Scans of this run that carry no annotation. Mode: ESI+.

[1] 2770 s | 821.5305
strong (>30%): 184.0728 227.1993 339.2882 385.2730
medium (5-30%): 133.0851 199.1680 255.2310 293.2254 309.2777 311.2358 329.2485 403.2852 483.2486 649.5182 821.5389
weak (<5%): 95.0856 109.1013 228.2034

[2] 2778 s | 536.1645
strong (>30%): 149.0444 281.0503 299.0609 415.0353
medium (5-30%): 104.1067 167.0549 221.0833 223.0626 239.0940 326.9648 341.0167 344.9751 359.0276
weak (<5%): 147.0651 184.0726 225.0420 355.0686 503.1066

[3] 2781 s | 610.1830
strong (>30%): 221.0835 285.0088 355.0686
medium (5-30%): 149.0443 167.0548 239.0940 266.9982 281.0504 283.2621 299.0608 344.9750 400.9833 415.0352 418.9941
weak (<5%): 104.1067 225.0423 227.1996 255.2305

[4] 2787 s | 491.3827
strong (>30%): 473.5065
medium (5-30%): 123.1414 403.2368 431.4245 433.5207 434.4647 455.5533 472.6918 474.4650
weak (<5%): 271.2718 365.4183 415.3702 417.4040 435.3437 445.5205 449.5174 461.5326 482.8208

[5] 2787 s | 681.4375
strong (>30%): 184.0726
medium (5-30%): 146.9811 185.0767 227.1994 363.1713 556.4667 557.4722
weak (<5%): 109.1012 123.1162 124.9991 253.2160 307.1101 431.2008

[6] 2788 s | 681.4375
strong (>30%): 556.5595 557.5151 625.4468 663.6218
medium (5-30%): 184.0163 227.1967 267.2083 363.2497 419.3116 475.3739 551.5057 593.4608 605.5486 621.7041 623.5461 662.7130 664.5967 673.3547

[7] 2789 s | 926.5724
strong (>30%): 287.0626 666.6897 841.6539 908.6062
medium (5-30%): 640.5640 658.6349 663.6643 702.6310 768.6686 808.7551 866.7299 867.5555 868.7523 869.6459 889.9000 891.2350 909.7188 918.0408

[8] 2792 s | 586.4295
strong (>30%): 100.9657 104.0252 120.0177 133.0857 154.1198 159.1451 162.1118 198.9555 299.6968 474.2794 527.3235 580.9462

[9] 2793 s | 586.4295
strong (>30%): 568.5265 569.4694
medium (5-30%): 300.1345 459.4594 474.4886 501.5411 527.5524 528.5283 530.4038 531.5006 533.3533 540.6041 542.4650 544.4961 550.6082 551.5771 554.5536
weak (<5%): 349.1252

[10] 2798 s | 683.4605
strong (>30%): 370.4032 552.6054
medium (5-30%): 93.1253 100.0346 118.1094 132.1375 146.1039 216.8954 314.3419 392.0779 405.0410 464.5689 542.2272 574.6822 634.9590

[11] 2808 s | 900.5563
strong (>30%): 184.0727 281.2468 309.2775
medium (5-30%): 133.0858
weak (<5%): 140.1413 171.1365 177.1117 222.1003 227.2018 237.7768 244.8200 267.7164 300.7192 356.9487 417.8288 459.2709 482.1363 602.8482

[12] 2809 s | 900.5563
strong (>30%): 281.3360 309.3250 715.8414 842.6000 882.8662 883.9055
medium (5-30%): 184.0612 636.7277 640.6716 750.8014 813.0791 813.8082 815.6340 841.1259 865.8800 870.0641 872.7285 894.2207

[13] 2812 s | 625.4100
strong (>30%): 517.4178 533.3823 607.4570
medium (5-30%): 251.0600 341.0906 387.2668 411.4319 503.4426 515.3934 569.4148
weak (<5%): 201.0389 249.1343 313.2729 568.4504 608.4288

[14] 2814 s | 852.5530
strong (>30%): 765.5079
medium (5-30%): 184.0609 287.0432 506.4226 667.7061 703.2423 767.4786 778.6656 793.7338 834.7063
weak (<5%): 418.7864 666.5911 696.6445 698.5135 762.5494 766.6949 776.7589 835.7413

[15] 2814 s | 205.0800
strong (>30%): 107.0853 109.1006 121.1006 125.0603 135.1165 142.0350 149.0593 149.0953 149.1318 159.0805 159.1161 163.0746 163.1118 163.1478 177.0912 177.1263 187.1102
medium (5-30%): 97.9087

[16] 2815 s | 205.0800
strong (>30%): 135.1291 149.1015
medium (5-30%): 121.1215 136.1362 145.1535 146.9889 161.2006 163.2114 164.0467 168.9005 177.1374 177.8284 187.1496
weak (<5%): 143.0311 159.1823 191.8454

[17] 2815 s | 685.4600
strong (>30%): 149.0443 184.0722 221.0831 225.0418 239.0941 341.0169 342.0173 355.0680 356.0695 359.0276 360.0275 430.0878
medium (5-30%): 222.0828 226.0419 285.0083 286.0085 299.0606 429.0874

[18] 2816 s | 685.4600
strong (>30%): 429.0922 430.1220
medium (5-30%): 341.0750 342.0825 355.1001 356.1645 544.6111 553.6893 625.5664 626.6076 667.5834 668.5169
weak (<5%): 446.1768 627.4993 629.6284 649.6446 652.1799 666.7089

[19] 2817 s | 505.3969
strong (>30%): 487.4759
medium (5-30%): 407.3540 431.4428 445.4973 447.4974 449.3723 469.5241 488.5144
weak (<5%): 282.2340 283.1284 305.2897 365.3758 417.2903 429.5244 463.5548 470.4317 473.5497 497.0270

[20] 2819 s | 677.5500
strong (>30%): 184.0730
medium (5-30%): 185.0766 186.0773
weak (<5%): 124.9996

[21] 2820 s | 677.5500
strong (>30%): 184.1022 185.0789
medium (5-30%): 186.0579 659.6763
weak (<5%): 658.7544

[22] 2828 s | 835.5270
strong (>30%): 184.0727 652.4969 748.4906
medium (5-30%): 146.9813 185.0771 207.9976 356.0658 475.2107 479.1877 567.4334 651.4924 747.4899 776.5555
weak (<5%): 95.0854 255.2311 357.0679 650.5187 750.4637

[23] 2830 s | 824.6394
strong (>30%): 227.2007 255.2298
medium (5-30%): 227.8926 255.9016 765.5441 807.7795
weak (<5%): 271.3170 359.3413 387.3779 806.7563

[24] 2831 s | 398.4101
strong (>30%): 380.4607
medium (5-30%): 299.2041 342.3990 363.4134
weak (<5%): 199.1675 267.1277 287.1961 300.2093 310.3351 339.3636 340.3998 343.2778

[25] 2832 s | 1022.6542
strong (>30%): 536.6343 860.5831 1004.9656
medium (5-30%): 430.0324 641.4653 651.5054 697.6385 698.6929 707.6353 814.8586 895.4189 937.6001 959.9443 980.3274 984.7744 993.2357 1003.9807 1005.7401

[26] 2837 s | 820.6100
strong (>30%): 227.1446 255.2118 803.5737
weak (<5%): 487.4721 515.4786 635.6757

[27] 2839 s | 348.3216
strong (>30%): 330.2573 331.2238
medium (5-30%): 123.0686 155.1342 169.0792 179.8556 187.2216 192.1137 194.2057 236.1226 288.3153 302.2936 303.2025 313.2286 316.3850
weak (<5%): 113.1037 301.3248 340.3214

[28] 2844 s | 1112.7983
strong (>30%): 227.1997 255.2310 283.2624
weak (<5%): 99.0439 111.0437 133.0856 155.0700

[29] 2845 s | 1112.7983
strong (>30%): 255.1917 283.2122 1095.8927
medium (5-30%): 227.1762
weak (<5%): 284.0692 327.0893 359.3578 415.2952 531.4763 575.5596 631.6119 1094.8456

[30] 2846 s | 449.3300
strong (>30%): 431.4621
medium (5-30%): 123.0966 141.1305 142.1872 143.1454 165.1535 289.2181 290.2342 291.1750 308.2639 309.2977 391.4789 393.4221 413.6569 432.4597
weak (<5%): 111.1227 407.4367 433.2378

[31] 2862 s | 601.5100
strong (>30%): 313.2787 314.2773 315.2771
medium (5-30%): 270.1844 309.2651 583.4902
weak (<5%): 204.1829 227.1528 228.1018 269.2354 271.1801 315.9890 344.3134 543.2880 565.5286 584.5836

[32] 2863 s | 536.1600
strong (>30%): 149.0445 281.0506 299.0611
medium (5-30%): 167.0550 221.0835 223.0630 225.0422 239.0943 326.9647 341.0174 344.9755 359.0278 415.0359
weak (<5%): 147.0650 283.0313 355.0693

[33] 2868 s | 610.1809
strong (>30%): 149.0444 221.0836 239.0941 285.0090 299.0611 355.0689
medium (5-30%): 104.1068 167.0550 184.0728 225.0421 266.9986 281.0506 344.9751 400.9840 415.0352 418.9939
weak (<5%): 185.0764 359.0274

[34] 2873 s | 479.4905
strong (>30%): 140.1140 433.4894 461.4947
medium (5-30%): 197.0789 308.3399 309.3448 419.4756 421.4177 423.3349 434.4385 443.5110 460.5416 462.4595
weak (<5%): 210.2226 211.2009 366.4510 381.3715 406.4815

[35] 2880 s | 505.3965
strong (>30%): 197.8604 209.2548 407.3308 445.5469 449.5136 477.5739 488.6501 497.1564
medium (5-30%): 221.2790 263.1887 325.2554 357.1581 375.3436 386.2313 421.4888 433.6675 448.8474 464.8186

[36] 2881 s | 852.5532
strong (>30%): 765.6602 834.7273
medium (5-30%): 184.1050 599.5858 667.7288 776.7371 792.3658 793.8167 794.7788 816.7926 817.8325 835.6696
weak (<5%): 325.1901 539.6498 577.6416 623.9947 732.7870 751.8286

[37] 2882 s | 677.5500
strong (>30%): 184.0728
medium (5-30%): 185.0764 186.0771

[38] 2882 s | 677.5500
strong (>30%): 184.0420 185.0556
medium (5-30%): 186.1361 555.5215 621.5804 659.6535
weak (<5%): 645.5768 660.7307

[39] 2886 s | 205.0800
strong (>30%): 149.0934
medium (5-30%): 119.0165 135.0958 145.1476 159.1400 164.1317 187.1769 188.1839
weak (<5%): 60.0674 113.0719 137.0750 152.9623

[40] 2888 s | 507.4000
strong (>30%): 489.5511
medium (5-30%): 447.5323 448.4693 451.4115 471.5167
weak (<5%): 225.0792 253.1978 409.4242 419.4142 433.4704 449.4179 475.5316 477.5229 490.4698

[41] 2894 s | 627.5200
strong (>30%): 314.3771 339.3412 340.3600 341.3329
medium (5-30%): 270.2298 609.6097
weak (<5%): 204.1603 269.2140 271.2849 315.2016 342.1465 569.6804 571.5425

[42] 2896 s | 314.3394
strong (>30%): 296.3561

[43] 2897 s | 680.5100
strong (>30%): 184.0727
medium (5-30%): 185.0762 186.0768
weak (<5%): 340.3203 341.3235

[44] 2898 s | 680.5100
strong (>30%): 184.0597
medium (5-30%): 185.0408 186.0470 340.3592 423.3982 424.3417
weak (<5%): 341.2937 662.6194 663.6120

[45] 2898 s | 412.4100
strong (>30%): 377.3890 395.4114
medium (5-30%): 123.1384 167.1000 301.1892 359.3553 378.1183 393.8911
weak (<5%): 125.1604 191.2166 233.2435 255.3090 298.3402 356.3948 366.4061 370.3953 376.4471 383.3197

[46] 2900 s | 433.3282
strong (>30%): 127.0680 141.1713 275.1077 289.1594 320.9800 323.0186 415.4801
medium (5-30%): 99.1161 149.0995 293.1758 307.2098 319.1957 373.4209 375.4515 377.3956 387.4611 401.4671 416.4002

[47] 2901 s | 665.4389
strong (>30%): 146.9813 184.0727 540.4749 541.4765 551.3271 607.3905
medium (5-30%): 173.0855 185.0756 186.0770 227.1994 419.3956 433.4102 443.0582 488.7782 495.2657 497.2704 553.3420 609.3202

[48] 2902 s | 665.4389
strong (>30%): 540.5869 541.5816 607.4829 609.5004 647.5949
medium (5-30%): 184.1500 533.6148 552.6829 553.4562 589.6304 605.6331 608.5763 629.4979 630.6315 633.5554 646.6149 648.5912
weak (<5%): 535.6539

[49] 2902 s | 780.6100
strong (>30%): 184.0729 227.1999 255.2312
medium (5-30%): 185.0765
weak (<5%): 186.0772

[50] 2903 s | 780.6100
strong (>30%): 227.2237 255.2064
medium (5-30%): 184.0527 255.8085 763.6455
weak (<5%): 185.0333 299.3098 359.3784 387.3522 593.5182 621.5106 622.5854 762.7289

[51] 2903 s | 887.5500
strong (>30%): 627.6320
medium (5-30%): 625.6001 626.6022 855.6628 869.5874
weak (<5%): 269.1729 283.2581 340.3914 370.3338 851.5613 870.3058

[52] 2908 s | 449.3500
strong (>30%): 141.0143 142.0623 289.1042 290.1781 291.1430 309.1739 431.4415
medium (5-30%): 85.0855 86.1222 99.0697 100.0640 143.1303 307.2712 308.1740 391.4607 407.4701 413.5099 430.6726

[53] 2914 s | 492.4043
strong (>30%): 447.4001
medium (5-30%): 446.4753 474.4919
weak (<5%): 475.4624

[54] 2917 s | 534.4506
strong (>30%): 516.5114 517.5149
medium (5-30%): 324.3884 447.4792 461.4691 474.4977 475.5604 476.4011 478.4903 479.4154 498.5320 499.4098 502.4823 515.5366
weak (<5%): 350.4008 458.3636 460.4315 506.5630

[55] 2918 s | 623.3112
strong (>30%): 267.2287 567.3597 606.2586
medium (5-30%): 322.0163 604.4524
weak (<5%): 249.1754 511.3555 605.0895 606.9756

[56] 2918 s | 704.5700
strong (>30%): 184.0726
medium (5-30%): 185.0762 186.0768
weak (<5%): 124.9994

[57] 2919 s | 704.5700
strong (>30%): 184.0205 185.0088
medium (5-30%): 186.0289 685.6515 686.6700
weak (<5%): 187.0292 309.3111 692.9854

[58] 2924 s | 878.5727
strong (>30%): 283.2836 287.1245 605.5287 679.6284 791.4617 818.8113 820.2760 843.8344 846.8303 860.5787 861.7507
medium (5-30%): 281.2218 309.2834 618.6541 693.5497 784.8309 802.7659 834.9999

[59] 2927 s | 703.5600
strong (>30%): 184.0869
medium (5-30%): 185.0694 186.0541 684.6221 685.6932

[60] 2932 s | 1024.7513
strong (>30%): 227.1998 255.2311 283.2626
weak (<5%): 99.0438 111.0438 133.0857 155.0699 309.2779

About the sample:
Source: Homo sapiens
Acquired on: LTQ Orbitrap Velos
Material: primary lung fibroblasts
Time: 24 h
Method: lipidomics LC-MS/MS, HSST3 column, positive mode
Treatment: icMERS-CoV infection
Data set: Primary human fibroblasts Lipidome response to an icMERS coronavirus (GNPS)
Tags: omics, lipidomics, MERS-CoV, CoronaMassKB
